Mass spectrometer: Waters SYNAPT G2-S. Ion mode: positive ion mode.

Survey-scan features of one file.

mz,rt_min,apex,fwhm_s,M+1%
170.0965,4.29,1.1e3,259,-
196.9132,4.29,6.4e2,41,-
269.1350,4.29,5.6e2,40,-
143.9593,4.29,4.7e2,104,-
381.0786,4.29,4.3e2,185,-
127.9798,4.29,2.9e2,51,-
104.0092,4.29,2.5e2,51,-
168.9165,4.29,1.6e2,45,-
144.9924,4.34,4.2e2,88,-
449.2346,4.34,4.0e2,28,-
182.0612,4.34,3.3e2,15,-
124.0868,4.34,3.1e2,116,-
262.8567,4.34,3.0e2,43,-
159.9681,4.34,2.1e2,36,-
157.0848,4.40,2.1e3,15,-
286.0500,4.40,1.8e3,20,-
361.2192,4.40,1.2e3,25,-
139.0749,4.40,6.9e2,25,-
182.0578,4.40,3.9e2,190,-
302.0778,4.40,1.7e2,81,-
195.0999,4.48,3.2e3,25,-
257.1361,4.48,1.5e3,16,-
141.9711,4.48,1.1e3,20,-
309.1670,4.48,9.8e2,16,-
242.8914,4.54,4.9e2,64,-
219.9286,4.54,3.7e2,64,-
105.9540,4.54,2.7e2,71,-
149.9540,4.54,2.7e2,73,-
261.1093,4.54,1.9e2,49,-
201.0722,4.54,1.7e2,48,-
207.1007,4.54,1.5e2,25,-
277.1020,4.62,1.8e3,25,-
265.1392,4.62,4.4e2,53,-
292.8588,4.62,2.4e2,33,-
145.1043,4.62,2.4e2,89,-
114.9712,4.67,1.1e3,145,-
479.2806,4.67,9.0e2,35,-
247.8919,4.67,4.6e2,120,-
174.1274,4.67,4.2e2,45,-
179.1064,4.67,2.8e2,31,-
